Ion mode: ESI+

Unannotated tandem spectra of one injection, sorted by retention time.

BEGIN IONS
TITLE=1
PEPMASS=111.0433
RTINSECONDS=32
86.999 6
96.011 4
99.956 7
111.044 100
END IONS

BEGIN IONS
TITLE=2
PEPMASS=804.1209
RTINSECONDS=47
180.072 5
181.085 14
183.099 100
184.104 4
209.023 4
270.011 6
303.979 5
331.106 4
395.997 4
445.520 6
448.120 5
477.403 5
484.456 5
514.989 4
585.016 4
639.007 4
640.735 4
644.009 10
646.033 4
665.011 4
683.500 6
727.862 4
END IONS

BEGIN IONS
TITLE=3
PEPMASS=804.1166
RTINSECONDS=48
181.085 21
183.098 100
184.097 9
210.977 7
234.945 7
267.965 6
268.892 7
339.956 6
341.032 7
349.121 10
385.933 6
392.963 8
413.013 7
415.012 8
450.904 6
492.861 6
492.991 8
586.466 6
586.982 8
638.940 6
644.020 18
646.010 9
END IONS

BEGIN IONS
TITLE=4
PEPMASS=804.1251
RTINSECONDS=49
123.045 3
181.085 26
183.099 100
184.100 9
185.037 4
185.112 6
334.012 4
385.092 4
414.997 4
427.069 4
432.930 3
442.458 3
463.902 3
478.283 5
579.874 4
599.627 4
601.909 3
622.031 3
644.017 14
706.623 4
726.837 4
787.983 4
END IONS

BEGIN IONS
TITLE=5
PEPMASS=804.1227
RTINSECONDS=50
181.077 10
183.098 100
184.103 10
185.098 3
313.066 3
328.079 3
426.971 3
474.775 3
476.863 3
487.383 4
511.670 3
549.002 4
549.452 5
579.973 3
622.851 4
644.008 14
644.791 3
665.377 3
668.609 3
681.985 3
743.804 3
757.919 3
END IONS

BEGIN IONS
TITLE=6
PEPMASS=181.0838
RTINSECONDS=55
95.048 4
123.039 10
129.978 4
131.973 4
134.936 5
139.962 8
141.958 5
148.976 7
157.048 7
157.971 4
159.965 10
165.091 4
165.110 5
173.080 5
174.984 4
181.082 100
END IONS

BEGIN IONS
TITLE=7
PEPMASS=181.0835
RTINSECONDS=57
83.085 4
98.056 4
112.987 4
118.950 5
123.027 4
138.943 5
141.955 20
146.024 7
159.070 5
159.966 4
163.063 5
164.079 4
176.980 7
181.081 100
END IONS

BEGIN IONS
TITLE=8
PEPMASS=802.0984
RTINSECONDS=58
181.083 93
182.859 6
183.063 5
183.097 100
184.095 8
184.112 8
210.040 6
318.041 6
399.808 8
451.978 5
465.051 6
494.088 6
506.975 5
528.084 6
622.094 6
644.006 14
644.035 13
646.018 7
658.687 6
670.019 5
676.537 7
690.001 6
END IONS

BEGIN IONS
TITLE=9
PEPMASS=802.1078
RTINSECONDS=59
181.084 100
183.097 35
184.085 6
210.923 5
272.004 7
278.981 7
339.030 8
356.005 11
463.050 6
556.118 6
559.034 6
584.062 6
622.028 11
622.164 6
644.013 23
651.478 6
651.905 6
670.994 8
702.127 8
706.985 7
725.483 8
738.935 6
END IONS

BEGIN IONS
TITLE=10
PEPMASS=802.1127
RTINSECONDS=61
181.084 100
182.084 8
183.094 44
199.009 7
245.024 6
321.037 5
390.479 7
417.432 7
433.993 7
441.927 6
479.478 9
500.449 5
561.648 5
573.093 9
577.086 6
617.120 8
622.035 6
644.013 22
644.046 13
644.364 5
644.996 5
750.005 7
END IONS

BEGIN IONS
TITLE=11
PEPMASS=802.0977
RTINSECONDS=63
179.068 14
181.084 100
182.080 5
183.101 29
285.166 5
398.003 5
399.066 6
469.015 6
475.366 6
483.999 5
539.998 6
543.115 7
549.124 8
567.068 5
583.131 7
598.500 6
617.960 6
634.997 6
643.993 8
645.009 6
696.652 5
729.939 5
END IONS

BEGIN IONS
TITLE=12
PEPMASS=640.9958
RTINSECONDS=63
231.963 67
248.922 100
251.058 80
297.032 73
386.060 57
408.865 67
417.973 60
473.349 63
481.982 100
496.085 83
518.010 67
528.940 63
532.786 53
602.019 93
602.059 83
END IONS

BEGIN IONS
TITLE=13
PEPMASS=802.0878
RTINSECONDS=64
179.065 6
181.082 100
182.084 8
183.098 22
275.992 4
448.095 4
500.173 5
501.894 5
524.898 5
540.963 4
543.036 4
546.853 4
549.552 5
554.829 5
595.502 5
602.958 4
609.004 4
622.040 9
644.018 12
644.063 4
677.966 4
696.096 5
END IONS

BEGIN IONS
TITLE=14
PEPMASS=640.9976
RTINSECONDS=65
164.963 63
241.012 53
248.940 37
289.000 37
378.885 47
383.813 55
386.458 39
401.022 45
410.816 49
418.888 51
456.444 57
468.896 47
480.853 53
509.067 35
514.456 49
541.012 35
544.580 43
555.001 45
556.479 43
602.026 78
608.339 47
640.988 100
END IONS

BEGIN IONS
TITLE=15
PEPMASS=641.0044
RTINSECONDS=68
226.042 66
237.080 56
245.928 56
259.890 76
261.924 59
264.044 78
267.950 83
312.929 49
319.990 49
338.971 54
393.951 56
404.963 59
416.955 71
439.130 51
442.212 54
486.051 49
498.506 63
507.952 73
517.976 66
523.217 66
564.019 71
641.003 100
END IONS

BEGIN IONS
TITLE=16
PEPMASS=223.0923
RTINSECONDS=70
137.132 6
151.012 5
173.037 9
177.121 4
180.062 6
189.092 6
205.046 6
207.070 6
223.093 100
END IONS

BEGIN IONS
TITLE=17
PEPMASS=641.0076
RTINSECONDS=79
233.057 16
313.016 17
328.047 27
331.009 20
337.054 16
387.070 20
400.973 17
406.926 18
417.034 16
435.982 19
437.020 23
467.885 19
472.009 19
479.104 30
502.990 22
506.811 18
511.899 18
521.091 17
560.336 22
568.928 18
602.027 31
641.015 100
END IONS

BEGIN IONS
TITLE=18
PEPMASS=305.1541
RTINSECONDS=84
137.058 20
168.052 6
197.893 5
211.027 15
236.999 6
241.076 7
247.069 7
251.029 7
253.028 5
257.784 12
261.058 7
264.083 6
283.913 5
298.954 6
305.158 100
END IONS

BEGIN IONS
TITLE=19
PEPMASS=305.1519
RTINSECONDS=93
137.060 16
147.131 4
152.083 4
221.045 3
245.062 3
253.105 4
259.094 6
263.225 4
264.103 3
276.954 5
278.960 4
305.155 100
END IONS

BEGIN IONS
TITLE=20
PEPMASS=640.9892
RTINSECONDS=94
239.977 36
283.961 100
305.040 31
317.980 28
330.997 31
333.945 25
365.064 26
369.952 25
405.033 30
406.878 26
417.121 26
455.983 28
483.873 39
496.458 39
502.927 28
507.067 25
514.169 25
518.967 36
544.987 27
602.014 41
617.996 30
622.028 26
END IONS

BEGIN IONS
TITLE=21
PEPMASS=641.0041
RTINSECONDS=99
137.056 21
143.107 19
262.091 24
275.997 21
342.980 20
352.860 20
381.060 19
400.046 28
401.013 22
462.359 27
492.054 23
513.997 24
518.011 40
531.029 27
538.009 27
539.908 21
584.506 23
594.848 21
602.020 42
622.017 23
636.931 20
641.006 100
END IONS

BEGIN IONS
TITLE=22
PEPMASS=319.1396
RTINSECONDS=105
83.051 9
123.044 7
155.043 6
219.060 6
220.099 8
221.091 5
225.022 7
226.985 7
240.912 7
249.113 5
270.071 6
300.931 8
308.964 8
317.149 8
319.137 100
END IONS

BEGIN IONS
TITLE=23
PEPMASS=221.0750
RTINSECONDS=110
133.091 81
146.997 91
149.001 59
154.028 78
165.009 94
177.007 69
192.113 53
202.036 50
202.073 75
209.057 88
212.051 100
END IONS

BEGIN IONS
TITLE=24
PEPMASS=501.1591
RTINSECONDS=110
169.047 8
183.019 6
183.083 6
203.057 7
250.062 6
263.039 7
268.052 6
281.045 8
304.126 6
319.075 6
326.899 8
371.053 6
393.132 8
419.196 7
426.021 6
430.816 6
436.053 8
441.111 6
453.067 7
453.115 6
499.154 6
501.161 100
END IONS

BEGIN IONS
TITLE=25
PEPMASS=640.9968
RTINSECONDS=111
146.003 61
168.016 72
173.010 53
247.924 83
320.969 78
329.104 58
330.945 100
334.036 81
369.134 56
386.971 58
456.786 56
457.084 64
467.914 61
498.547 100
534.064 67
536.121 56
539.987 67
570.076 56
593.183 56
602.017 100
622.035 89
629.130 67
END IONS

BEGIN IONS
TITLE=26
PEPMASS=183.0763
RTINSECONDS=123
124.952 8
138.953 11
140.083 11
141.963 7
142.952 9
142.998 9
150.994 10
154.064 20
159.964 7
160.058 15
161.012 7
161.068 15
163.020 7
163.035 12
167.107 9
170.054 7
173.980 6
183.077 100
END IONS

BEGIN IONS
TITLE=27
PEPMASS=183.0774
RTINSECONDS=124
82.072 8
113.963 7
116.971 6
133.029 5
139.047 7
139.075 5
148.056 10
151.038 8
155.025 8
159.970 15
160.039 9
161.065 27
172.967 7
183.075 100
END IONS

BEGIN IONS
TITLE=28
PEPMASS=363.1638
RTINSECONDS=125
126.063 5
147.044 4
153.091 4
243.844 5
305.154 11
316.122 5
333.005 4
340.123 5
363.162 100
END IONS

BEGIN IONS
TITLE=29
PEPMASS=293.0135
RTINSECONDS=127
123.041 11
137.117 5
151.031 5
153.070 4
255.025 7
275.166 5
291.062 8
291.115 4
293.015 100
END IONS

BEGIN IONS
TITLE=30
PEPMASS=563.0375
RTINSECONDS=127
221.088 9
235.983 10
251.129 10
271.037 10
287.932 12
293.012 100
294.019 17
295.078 20
295.148 10
304.120 11
308.798 12
311.022 13
320.982 10
325.190 13
345.002 9
362.988 11
384.130 9
400.054 11
421.086 11
441.138 10
443.021 10
470.806 9
END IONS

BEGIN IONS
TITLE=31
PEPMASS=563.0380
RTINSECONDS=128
167.069 17
179.994 5
185.006 5
206.017 5
217.076 6
234.983 5
263.072 5
291.158 10
293.012 100
294.015 17
295.011 8
295.152 6
311.004 7
336.097 6
337.168 5
363.008 6
393.962 7
401.182 6
419.090 5
420.493 6
424.129 5
433.996 6
END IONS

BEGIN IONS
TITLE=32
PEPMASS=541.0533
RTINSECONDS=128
116.015 7
156.009 100
209.119 6
227.091 8
267.077 9
271.030 88
272.033 18
273.020 12
281.134 10
283.153 7
286.121 10
288.061 6
317.190 7
340.018 8
352.031 7
363.021 6
378.175 6
443.928 6
460.014 8
511.105 8
536.134 8
537.435 7
END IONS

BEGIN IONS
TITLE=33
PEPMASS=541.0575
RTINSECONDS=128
108.046 9
156.010 27
157.021 5
177.969 5
224.992 4
235.134 4
239.119 4
267.121 7
269.135 8
271.030 100
272.034 24
273.022 10
277.083 4
283.158 5
293.125 4
294.015 5
305.119 4
319.801 4
325.159 7
428.012 5
502.054 4
539.176 7
END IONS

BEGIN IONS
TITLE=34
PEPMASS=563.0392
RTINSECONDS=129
167.067 7
179.075 4
193.091 4
217.085 12
229.096 5
231.103 4
261.057 6
271.032 12
279.118 4
293.013 100
294.020 14
295.005 8
303.093 5
311.026 5
330.126 7
355.951 4
385.156 8
401.159 6
437.132 5
471.179 6
482.830 6
561.198 5
END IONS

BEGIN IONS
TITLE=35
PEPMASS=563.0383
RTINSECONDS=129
156.014 6
167.069 9
168.053 4
218.092 4
266.076 4
267.125 3
271.033 7
293.013 100
294.016 21
294.134 3
295.009 16
297.003 4
314.680 5
363.011 4
363.051 4
383.154 4
385.159 4
401.160 4
429.932 3
443.248 4
446.113 4
468.465 5
END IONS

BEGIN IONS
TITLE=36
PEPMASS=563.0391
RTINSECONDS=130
156.009 9
190.083 3
271.032 10
273.030 2
281.131 2
293.013 100
293.172 2
293.977 3
294.012 19
294.958 2
295.011 8
295.109 3
297.131 5
311.023 8
326.990 3
335.140 2
344.997 3
384.180 2
386.168 2
401.150 2
428.146 2
441.367 3
END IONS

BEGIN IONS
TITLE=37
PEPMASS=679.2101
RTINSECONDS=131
105.070 6
160.994 6
175.112 5
192.017 7
277.957 7
290.016 7
293.137 10
295.179 9
322.112 8
333.028 7
344.999 7
396.974 6
409.184 100
410.186 31
411.188 6
441.652 5
498.070 6
513.034 9
514.140 6
521.569 6
559.465 6
673.277 6
END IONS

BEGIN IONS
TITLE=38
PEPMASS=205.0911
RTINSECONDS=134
99.009 10
139.051 10
150.023 7
160.036 6
161.065 18
171.986 7
182.008 8
183.076 34
193.094 10
194.071 7
195.058 7
205.091 100
END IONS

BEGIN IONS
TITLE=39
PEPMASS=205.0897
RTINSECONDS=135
112.028 7
135.044 5
137.133 5
148.059 6
149.093 5
161.063 28
163.027 11
181.043 6
183.078 25
188.045 8
205.091 100
END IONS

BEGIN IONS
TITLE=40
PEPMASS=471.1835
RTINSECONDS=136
185.042 6
213.029 5
217.034 7
219.061 7
234.085 12
235.089 6
249.044 7
285.152 7
303.053 6
318.928 7
331.956 5
350.070 5
370.016 5
377.940 6
411.050 6
415.139 6
417.958 7
433.146 6
438.159 9
468.250 12
469.166 29
471.179 100
END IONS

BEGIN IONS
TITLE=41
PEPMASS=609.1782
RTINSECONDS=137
95.045 7
179.074 6
205.048 6
212.089 6
221.041 11
302.062 7
327.177 9
353.167 9
355.221 7
371.097 6
388.812 6
457.151 7
472.080 7
506.116 7
517.807 11
529.588 7
539.134 6
539.409 6
562.181 6
606.223 10
606.677 6
609.183 100
END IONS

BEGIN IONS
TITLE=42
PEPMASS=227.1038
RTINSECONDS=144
96.052 6
99.043 10
133.026 5
139.059 9
145.015 6
161.066 11
167.021 8
175.074 7
176.158 5
176.980 11
181.084 7
183.077 9
189.040 7
204.968 5
205.092 8
205.120 9
206.032 4
207.056 4
209.155 7
225.055 6
227.104 100
END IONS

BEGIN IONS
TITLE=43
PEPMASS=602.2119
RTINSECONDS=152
167.072 8
169.045 9
187.077 23
202.094 8
204.075 12
233.113 9
238.066 9
249.113 100
250.114 23
267.123 36
268.127 11
339.113 8
407.072 8
418.096 8
477.121 13
484.128 11
498.135 12
509.192 10
521.182 13
521.695 14
575.172 13
602.217 90
END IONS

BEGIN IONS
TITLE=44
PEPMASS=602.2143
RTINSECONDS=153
159.081 9
190.075 6
219.099 7
237.111 7
249.111 95
250.113 19
267.121 31
268.126 8
351.081 7
411.081 7
421.170 7
445.185 6
466.134 7
477.143 6
495.153 10
513.217 7
521.184 12
587.289 8
587.573 6
590.188 6
594.900 6
602.209 100
END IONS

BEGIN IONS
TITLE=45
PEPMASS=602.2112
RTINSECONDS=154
86.097 10
128.059 7
167.067 10
181.047 13
233.108 9
249.064 8
249.112 100
250.116 36
251.126 9
267.118 37
320.877 9
365.057 9
367.182 8
397.116 12
438.117 9
445.175 8
495.153 11
558.008 8
590.198 19
599.333 12
600.329 16
602.209 34
END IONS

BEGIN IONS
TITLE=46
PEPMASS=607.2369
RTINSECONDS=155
120.080 3
149.047 3
159.062 3
166.063 3
189.056 7
212.051 4
263.086 4
329.108 3
342.994 3
365.162 4
430.155 4
444.172 12
445.178 15
446.187 6
447.184 6
535.178 3
549.184 4
578.213 3
579.773 3
589.307 3
605.223 21
607.234 100
END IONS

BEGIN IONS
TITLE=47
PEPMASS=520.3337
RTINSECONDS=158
104.044 18
133.087 45
134.083 23
167.068 19
177.120 28
181.055 22
221.139 18
268.077 16
305.130 16
315.064 21
327.982 28
330.097 26
339.040 43
356.910 21
365.039 18
385.926 28
430.133 19
442.223 17
459.294 18
503.301 83
504.310 54
520.328 100
END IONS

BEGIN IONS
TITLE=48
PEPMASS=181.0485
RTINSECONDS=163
82.005 5
82.039 6
89.059 4
125.063 10
131.948 5
140.045 8
141.954 5
142.025 18
143.019 5
151.074 5
151.111 7
160.075 6
163.119 5
171.067 14
181.051 100
END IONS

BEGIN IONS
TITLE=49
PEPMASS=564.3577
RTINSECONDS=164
89.059 26
91.081 10
133.086 18
145.028 9
183.026 15
226.050 13
228.968 9
248.989 13
267.156 30
268.172 12
273.025 22
291.041 12
307.149 15
309.025 9
319.106 10
363.020 11
382.107 11
484.053 12
503.304 14
523.185 11
547.317 29
564.366 100
END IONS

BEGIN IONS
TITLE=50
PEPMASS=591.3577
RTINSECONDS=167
89.059 37
97.098 8
131.070 19
133.064 7
133.087 77
134.089 14
163.041 7
177.110 37
221.141 21
231.043 8
261.056 8
267.159 9
309.177 7
343.110 7
411.125 8
415.251 14
461.307 7
503.304 8
547.333 9
569.066 7
589.266 9
591.361 100
END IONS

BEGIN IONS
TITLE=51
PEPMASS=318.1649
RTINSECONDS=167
133.005 2
137.060 2
139.071 2
147.000 4
149.059 3
151.040 3
175.025 3
181.057 4
199.156 2
208.998 3
220.972 2
247.014 3
281.134 4
281.972 3
282.138 2
286.060 3
294.049 2
295.030 2
296.948 2
314.057 3
316.164 10
318.164 100
END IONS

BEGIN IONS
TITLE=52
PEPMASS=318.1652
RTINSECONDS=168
130.996 4
131.056 3
137.988 3
164.040 8
175.111 5
176.062 5
181.046 4
216.071 5
221.069 4
223.080 4
228.093 5
229.084 5
231.056 5
249.066 5
249.109 3
271.102 10
305.087 5
308.060 4
316.199 4
318.165 100
END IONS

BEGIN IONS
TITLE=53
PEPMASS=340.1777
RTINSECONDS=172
89.059 3
122.062 4
137.059 3
141.020 2
155.075 3
169.050 4
181.046 3
187.069 3
188.108 2
220.934 4
229.150 3
239.147 2
252.117 3
263.039 4
267.032 3
279.101 3
281.099 3
313.015 4
313.923 3
316.076 3
330.959 3
340.177 100
END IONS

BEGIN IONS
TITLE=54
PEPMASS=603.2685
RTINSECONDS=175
182.051 3
205.083 3
209.048 5
227.058 9
245.069 30
263.079 27
415.163 100
416.169 14
417.168 3
433.168 4
440.146 2
END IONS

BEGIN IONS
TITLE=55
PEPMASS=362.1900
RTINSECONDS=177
89.059 3
162.067 4
167.091 3
177.061 3
211.093 5
227.062 4
229.032 5
229.088 3
235.021 3
241.114 3
245.081 3
263.074 12
265.081 3
268.137 4
275.090 3
277.094 3
297.102 3
301.106 3
347.210 3
358.219 4
359.685 12
362.191 100
END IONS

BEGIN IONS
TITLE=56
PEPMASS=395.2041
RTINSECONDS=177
87.041 2
95.082 2
99.043 2
167.069 4
171.064 2
205.129 2
211.100 3
229.084 2
250.151 2
255.119 2
264.086 2
321.137 2
345.225 1
347.030 1
356.063 2
358.151 2
359.232 2
361.163 2
362.700 2
370.162 2
393.190 13
395.203 100
END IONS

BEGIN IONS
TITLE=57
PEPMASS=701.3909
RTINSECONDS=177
113.059 5
123.038 5
153.054 4
205.024 4
219.081 4
242.147 4
268.083 5
273.032 5
305.124 4
333.156 4
343.173 4
389.118 4
392.194 4
396.224 4
429.160 4
445.207 4
569.024 5
583.165 4
608.217 4
644.015 23
699.871 4
701.398 100
END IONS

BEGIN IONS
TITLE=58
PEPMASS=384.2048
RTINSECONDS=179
123.113 4
133.087 5
144.081 9
159.119 3
169.121 3
188.106 4
205.133 6
207.137 3
223.989 3
239.017 4
245.915 4
283.003 3
290.077 4
310.925 3
311.003 4
313.194 3
338.118 4
360.676 3
365.192 3
381.698 16
382.202 5
384.207 100
END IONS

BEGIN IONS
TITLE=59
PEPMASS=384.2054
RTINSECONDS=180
89.060 5
99.043 2
115.074 2
130.976 3
170.059 3
182.093 2
188.103 2
193.061 3
205.132 4
237.052 2
283.145 3
289.066 2
292.057 3
334.167 2
337.112 2
347.198 2
349.091 4
365.179 2
374.211 3
381.701 7
382.249 3
384.204 100
END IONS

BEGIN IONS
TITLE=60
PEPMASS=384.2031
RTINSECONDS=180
89.057 2
155.094 3
175.114 3
179.037 2
181.046 5
199.961 3
205.129 7
219.095 2
221.115 3
256.145 2
265.711 2
268.158 3
269.138 4
289.120 2
304.126 3
323.143 3
343.111 2
373.221 3
381.198 4
381.697 5
382.186 2
384.205 100
END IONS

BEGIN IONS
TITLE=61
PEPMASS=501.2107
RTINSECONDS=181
127.080 11
144.953 6
151.076 6
204.172 8
209.052 8
216.029 6
225.046 7
234.124 6
265.110 8
272.960 7
283.071 7
283.150 8
335.019 6
345.207 11
373.011 8
384.218 9
425.072 7
445.256 7
454.050 8
499.187 14
499.242 7
501.204 100
END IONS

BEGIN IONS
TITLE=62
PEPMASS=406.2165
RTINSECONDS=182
107.049 5
123.036 6
166.089 6
175.074 4
177.110 6
188.099 5
206.942 4
210.091 5
225.072 4
225.258 5
232.130 8
289.141 4
292.132 6
307.115 5
333.655 5
336.108 5
369.028 5
370.945 5
395.729 6
396.718 6
404.215 4
406.217 100
END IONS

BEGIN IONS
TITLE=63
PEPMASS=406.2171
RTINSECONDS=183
133.084 2
142.123 1
144.072 1
149.097 2
166.088 4
167.067 2
170.972 2
188.106 3
190.008 1
213.086 2
324.104 2
337.090 2
371.183 1
381.714 2
389.201 2
395.224 2
397.247 3
398.050 2
398.130 2
403.710 5
404.212 2
406.216 100
END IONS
